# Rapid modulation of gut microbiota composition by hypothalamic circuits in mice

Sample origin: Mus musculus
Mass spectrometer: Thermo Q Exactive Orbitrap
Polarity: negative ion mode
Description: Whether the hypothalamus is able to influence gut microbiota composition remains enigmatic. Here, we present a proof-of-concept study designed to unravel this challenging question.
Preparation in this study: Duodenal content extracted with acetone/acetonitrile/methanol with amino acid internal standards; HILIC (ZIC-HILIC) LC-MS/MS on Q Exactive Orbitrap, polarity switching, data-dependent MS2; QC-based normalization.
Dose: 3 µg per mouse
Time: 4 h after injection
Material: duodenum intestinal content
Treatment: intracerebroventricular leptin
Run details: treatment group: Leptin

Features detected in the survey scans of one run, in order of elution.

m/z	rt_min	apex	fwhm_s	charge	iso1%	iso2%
175.9604	20.39	7.9e4	55	-	-	-
178.9500	20.39	7.0e4	29	-	-	-
235.9727	20.39	5.6e4	77	-	-	-
159.0675	20.39	4.2e4	51	-	-	-
210.9322	20.39	4.1e4	58	-	-	-
162.9835	20.39	3.6e4	87	-	-	-
84.9437	20.39	3.4e4	32	-	-	-
91.0277	20.45	4.4e5	26	-	-	-
91.0114	20.45	2.1e5	35	-	-	-
218.9829	20.45	1.5e5	58	-	-	-
321.9043	20.50	7.1e4	26	-	-	-
320.8865	20.50	6.1e4	48	-	-	-
156.0677	20.50	5.5e4	109	-	-	-
232.9149	20.50	4.9e4	55	-	-	-
173.0942	20.50	4.4e4	45	-	-	-
389.8921	20.50	4.4e4	19	-	-	-
388.8742	20.50	2.9e4	13	-	-	-
191.9472	20.55	4.5e5	52	-	-	-
242.9436	20.55	3.0e5	55	-	-	-
225.9271	20.55	2.7e5	58	-	-	-
208.9369	20.55	1.8e5	64	-	-	-
164.9284	20.55	1.7e5	64	-	-	-
304.9140	20.55	1.6e5	29	-	-	-
259.9335	20.55	1.5e5	45	-	-	-
310.9312	20.55	1.2e5	58	-	-	-
286.9698	20.55	1.1e5	36	-	-	-
372.9018	20.55	7.2e4	26	-	-	-
166.9254	20.55	5.2e4	58	-	-	-
91.0974	20.55	3.9e4	103	-	-	-
348.9410	20.55	3.8e4	19	-	-	-
181.9185	20.61	1.1e5	58	-	-	-
128.8794	20.61	4.7e4	35	-	-	-
243.0624	20.61	4.1e4	26	-	-	-
198.9083	20.61	3.7e4	87	-	-	-
224.0416	20.61	3.3e4	32	-	-	-
295.2279	20.61	3.2e4	26	-	-	-
185.0939	20.66	4.4e4	93	-	-	-
188.9727	20.66	4.3e4	26	-	-	-
249.9051	20.66	4.1e4	19	-	-	-
200.0938	20.66	2.5e4	29	-	-	-
182.9971	20.71	1.1e5	19	-	-	-
172.0990	20.71	3.2e4	29	-	-	-
90.9810	20.77	4.3e5	48	-	-	-
276.9239	20.77	8.2e4	64	-	-	-
229.0061	20.82	6.9e4	187	-	-	-
160.0627	20.82	2.4e4	26	-	-	-
90.9817	20.87	3.3e5	35	-	-	-
303.9600	20.87	4.4e4	52	-	-	-
378.9189	20.87	4.1e4	19	-	-	-
91.0284	20.93	2.6e5	16	-	-	-
116.9085	20.93	4.1e4	90	-	-	-
62.9853	20.93	2.9e4	13	-	-	-
82.9466	20.98	4.1e4	51	-	-	-
160.8980	20.98	2.6e4	29	-	-	-
94.0121	21.04	6.5e4	80	-	-	-
132.0680	21.04	6.0e4	129	-	-	-
118.9054	21.09	4.5e4	16	-	-	-
68.9958	21.14	2.7e5	26	-	-	-
92.0351	21.14	7.9e4	736	-	-	-
94.9726	21.14	6.0e4	180	-	-	-
88.9886	21.14	5.5e4	26	-	-	-
296.9814	21.14	4.6e4	61	-	-	-
159.9663	21.14	3.6e4	22	-	-	-
84.9437	21.14	3.5e4	19	-	-	-
182.9993	21.19	6.9e4	19	-	-	-
98.0255	21.19	3.6e4	61	-	-	-
182.9799	21.25	6.9e4	23	-	-	-
235.9265	21.25	5.7e4	395	-	-	-
84.9912	21.25	5.2e4	87	-	-	-
254.0152	21.25	3.3e4	26	-	-	-
197.8086	21.30	1.6e5	13	-	-	-
195.8116	21.30	1.3e5	19	-	-	-
199.8057	21.30	6.1e4	16	-	-	-
148.9713	21.36	1.1e5	270	-	-	-
132.0314	21.36	3.7e4	55	-	-	-
304.2361	21.36	3.0e4	32	-	-	-
69.0095	21.41	4.7e4	170	-	-	-
343.8940	21.41	4.4e4	32	-	-	-
93.0101	21.41	4.2e4	29	-	-	-
186.8649	21.41	3.2e4	48	-	-	-
130.0885	21.46	4.8e5	13	-	-	-
195.0518	21.46	3.9e5	13	-	-	-
209.0673	21.46	3.1e5	26	-	-	-
68.9958	21.46	2.7e5	29	-	-	-
148.0450	21.46	2.5e5	29	-	-	-
179.0572	21.46	2.2e5	19	-	-	-
92.9755	21.46	1.7e5	331	-	-	-
182.9978	21.46	1.0e5	164	-	-	-
423.2752	21.46	8.3e4	32	-	-	-
117.0572	21.46	7.5e4	29	-	-	-
151.0623	21.46	7.5e4	42	-	-	-
113.0006	21.46	6.5e4	187	-	-	-
327.2333	21.46	6.1e4	158	-	-	-
173.0101	21.46	4.5e4	36	-	-	-
154.0587	21.46	4.1e4	26	-	-	-
190.0189	21.46	3.6e4	61	-	-	-
144.0465	21.46	3.3e4	36	-	-	-
316.9481	21.46	3.2e4	64	-	-	-
148.9812	21.46	3.1e4	51	-	-	-
129.0321	21.46	3.0e4	19	-	-	-
91.0274	21.52	4.3e5	51	-	-	-
129.0570	21.52	2.7e5	925	-	-	-
226.0654	21.52	7.0e4	68	-	-	-
113.0258	21.52	6.9e4	356	-	-	-
240.9025	21.52	4.6e4	113	-	-	-
302.9419	21.52	3.3e4	32	-	-	-
177.0413	21.52	3.3e4	42	-	-	-
224.0419	21.52	2.7e4	42	-	-	-
146.9732	21.57	6.5e4	174	-	-	-
159.9874	21.57	4.8e4	35	-	-	-
248.0778	21.57	3.9e4	36	-	-	-
90.9113	21.57	3.7e4	29	-	-	-
173.0576	21.57	3.4e4	32	-	-	-
191.8628	21.57	3.3e4	26	-	-	-
119.0363	21.57	3.2e4	29	-	-	-
122.0261	21.62	1.2e5	456	-	-	-
128.8793	21.62	4.2e4	39	-	-	-
216.8848	21.62	3.4e4	23	-	-	-
236.9534	21.62	2.8e4	19	-	-	-
165.8377	21.68	4.6e4	74	-	-	-
189.8706	21.68	3.5e4	42	-	-	-
265.8772	21.68	3.2e4	58	-	-	-
264.9342	21.68	3.2e4	23	-	-	-
175.9696	21.68	2.4e4	29	-	-	-
182.9977	21.73	1.0e5	16	-	-	-
172.8312	21.73	7.6e4	64	-	-	-
195.8560	21.73	5.4e4	52	-	-	-
178.9782	21.73	5.0e4	138	-	-	-
400.2790	21.73	4.9e4	177	-	-	-
152.9971	21.73	4.0e4	32	-	-	-
135.9723	21.73	3.2e4	29	-	-	-
296.9817	21.79	4.0e4	45	-	-	-
153.0321	21.79	3.7e4	32	-	-	-
143.0362	21.79	3.5e4	39	-	-	-
214.9542	21.84	4.3e4	19	-	-	-
84.9437	21.84	3.6e4	16	-	-	-
238.9320	21.84	3.5e4	39	-	-	-
242.8998	21.84	2.7e4	16	-	-	-
170.8343	21.89	1.3e5	55	-	-	-
168.8373	21.89	1.0e5	36	-	-	-
88.9886	21.89	5.8e4	100	-	-	-
467.3012	21.89	4.5e4	52	-	-	-
62.9854	21.89	4.4e4	113	-	-	-
248.8873	21.89	4.1e4	45	-	-	-
170.9454	21.89	4.0e4	93	-	-	-
260.9160	21.89	2.8e4	23	-	-	-
173.9665	21.95	4.0e4	39	-	-	-
91.0282	22.00	3.5e5	26	-	-	-
146.9398	22.00	2.1e5	344	-	-	-
197.8528	22.00	7.7e4	52	-	-	-
162.9835	22.00	4.2e4	39	-	-	-
199.8505	22.00	3.8e4	52	-	-	-
182.9977	22.05	9.1e4	22	-	-	-
224.9999	22.05	5.9e4	80	-	-	-
142.9830	22.05	4.1e4	64	-	-	-
138.8614	22.05	3.7e4	61	-	-	-
91.0265	22.11	1.6e5	22	-	-	-
131.0726	22.11	8.3e4	155	-	-	-
118.9054	22.11	5.5e4	52	-	-	-
159.0675	22.11	5.0e4	97	-	-	-
239.9040	22.11	4.9e4	119	-	-	-
72.9933	22.11	4.7e4	45	-	-	-
214.8917	22.11	2.9e4	26	-	-	-
188.9501	22.16	6.8e4	142	-	-	-
91.0291	22.21	1.1e5	19	-	-	-
240.9111	22.21	7.6e4	106	-	-	-
146.9245	22.21	5.1e4	129	-	-	-
182.8976	22.21	3.9e4	84	-	-	-
144.9246	22.21	3.6e4	32	-	-	-
216.8846	22.27	4.3e4	23	-	-	-
315.8337	22.27	4.1e4	23	-	-	-
116.9085	22.27	3.9e4	29	-	-	-
115.0414	22.32	7.2e4	845	-	-	-
115.0162	22.32	5.8e4	206	-	-	-
93.0103	22.32	5.7e4	45	-	-	-
68.9958	22.38	3.4e5	65	-	-	-
197.8086	22.38	1.7e5	19	-	-	-
195.8116	22.38	1.5e5	16	-	-	-
199.8056	22.38	8.7e4	16	-	-	-
145.9509	22.38	8.2e4	39	-	-	-
199.8876	22.38	6.4e4	215	-	-	-
136.9110	22.38	4.9e4	64	-	-	-
187.9352	22.38	3.8e4	100	-	-	-
98.0257	22.38	3.7e4	55	-	-	-
205.8403	22.38	3.0e4	32	-	-	-
182.9978	22.43	9.6e4	84	-	-	-
183.8492	22.43	8.5e4	87	-	-	-
187.8529	22.43	6.7e4	45	-	-	-
194.0829	22.43	5.5e4	116	-	-	-
135.9221	22.43	5.3e4	87	-	-	-
130.9935	22.43	4.6e4	36	-	-	-
128.8793	22.43	4.5e4	48	-	-	-
173.9664	22.43	4.4e4	39	-	-	-
226.9096	22.43	3.6e4	80	-	-	-
258.9157	22.48	1.6e5	142	-	-	-
188.9339	22.48	5.1e4	206	-	-	-
187.0985	22.48	4.8e4	77	-	-	-
163.9300	22.48	3.8e4	39	-	-	-
129.0324	22.48	3.6e4	39	-	-	-
292.8963	22.48	3.2e4	23	-	-	-
